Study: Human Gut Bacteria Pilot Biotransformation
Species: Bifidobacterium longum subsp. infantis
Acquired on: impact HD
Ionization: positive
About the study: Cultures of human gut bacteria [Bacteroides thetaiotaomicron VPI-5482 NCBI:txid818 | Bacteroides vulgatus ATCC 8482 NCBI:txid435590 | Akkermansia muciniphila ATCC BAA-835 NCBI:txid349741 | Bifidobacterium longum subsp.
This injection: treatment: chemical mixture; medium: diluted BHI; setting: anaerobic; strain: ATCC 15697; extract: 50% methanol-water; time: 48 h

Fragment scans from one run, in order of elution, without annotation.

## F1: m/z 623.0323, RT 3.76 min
-----
> 331.9392 8;
> 351.9486 7;
> 393.9604 18;
> 413.9684 11;
> 415.9655 14;
> 455.9814 14;
> 457.9764 4;
> 475.9883 16;
> 477.9839 33;
> 478.9808 5;
> 540.0024 86;
> 541.0057 8;
> 558.0129 26;
> 623.0319 100
-----

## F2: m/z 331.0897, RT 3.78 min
-----
> 98.9290 39;
> 104.9885 21;
> 116.9433 22;
> 134.9587 17;
> 149.0231 100;
> 150.0260 7;
> 152.9747 9;
> 158.9728 6;
> 176.9589 29;
> 192.9318 11;
> 194.9714 72;
> 210.9448 13;
> 212.9825 36;
> 251.9507 13
-----

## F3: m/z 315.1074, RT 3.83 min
-----
> 98.9295 30;
> 104.9885 41;
> 116.9449 33;
> 134.9591 22;
> 149.0238 100;
> 150.0271 9;
> 172.9216 6;
> 176.9588 52;
> 194.9715 53;
> 196.9674 5;
> 197.9473 4;
> 212.9854 23;
> 215.9604 14;
> 292.9648 5
-----

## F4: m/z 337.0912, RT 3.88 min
-----
> 101.9047 41;
> 110.0274 6;
> 119.9195 20;
> 134.9571 5;
> 137.9328 17;
> 155.9482 21;
> 179.9334 45;
> 197.9465 95;
> 199.9450 7;
> 215.9588 100;
> 217.9564 6;
> 275.9713 4;
> 292.9680 7;
> 337.0922 14
-----

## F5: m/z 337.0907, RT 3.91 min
-----
> 98.9304 7;
> 101.9035 35;
> 110.0277 7;
> 119.9194 27;
> 129.0647 5;
> 137.9329 16;
> 155.9454 8;
> 179.9337 38;
> 197.9471 82;
> 215.9595 100;
> 217.9563 6;
> 257.9567 8;
> 292.9690 9;
> 337.0928 17
-----

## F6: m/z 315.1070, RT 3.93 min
-----
> 98.9293 36;
> 101.9042 10;
> 104.9900 31;
> 105.9914 8;
> 116.9434 24;
> 134.9583 12;
> 149.0241 100;
> 150.0268 10;
> 176.9570 32;
> 194.9720 55;
> 196.9822 10;
> 197.9455 8;
> 212.9841 19;
> 215.9587 7
-----

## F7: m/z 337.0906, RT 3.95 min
-----
> 98.9283 5;
> 101.9047 36;
> 110.0281 7;
> 119.9185 17;
> 134.9574 5;
> 137.9330 11;
> 155.9454 10;
> 179.9332 26;
> 194.9722 6;
> 197.9462 90;
> 215.9591 100;
> 257.9562 7;
> 292.9703 11;
> 337.0939 13
-----

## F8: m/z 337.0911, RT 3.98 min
-----
> 98.9279 7;
> 101.9050 42;
> 110.0291 10;
> 119.9195 21;
> 137.9351 6;
> 155.9465 12;
> 179.9333 37;
> 197.9465 76;
> 199.9437 9;
> 215.9595 100;
> 244.1446 5;
> 275.9705 6;
> 292.9651 8;
> 337.0891 11
-----

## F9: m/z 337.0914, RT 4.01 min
-----
> 101.9039 53;
> 110.0272 9;
> 116.9447 9;
> 119.9193 15;
> 137.9332 11;
> 155.9469 15;
> 179.9339 36;
> 197.9465 81;
> 199.9461 6;
> 215.9595 100;
> 217.9543 6;
> 257.9584 6;
> 275.9684 6;
> 337.0938 20
-----

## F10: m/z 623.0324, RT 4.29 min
-----
> 289.9243 4;
> 331.9401 8;
> 351.9463 6;
> 393.9608 14;
> 413.9660 7;
> 415.9641 11;
> 455.9810 14;
> 457.9757 5;
> 475.9898 17;
> 477.9849 32;
> 540.0027 74;
> 541.0057 10;
> 558.0150 30;
> 623.0327 100
-----

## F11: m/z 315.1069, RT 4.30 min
-----
> 98.9299 41;
> 104.9893 40;
> 105.9941 5;
> 116.9440 48;
> 134.9601 23;
> 149.0236 100;
> 152.9706 6;
> 163.0770 5;
> 176.9587 32;
> 194.9709 66;
> 197.0069 7;
> 212.9841 38;
> 214.9998 6;
> 215.9604 7
-----

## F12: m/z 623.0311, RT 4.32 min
-----
> 331.9381 10;
> 351.9476 7;
> 353.9410 5;
> 393.9596 17;
> 413.9664 12;
> 415.9629 13;
> 455.9804 17;
> 475.9886 20;
> 477.9846 34;
> 478.9809 5;
> 540.0020 92;
> 541.0059 10;
> 558.0150 31;
> 623.0323 100
-----
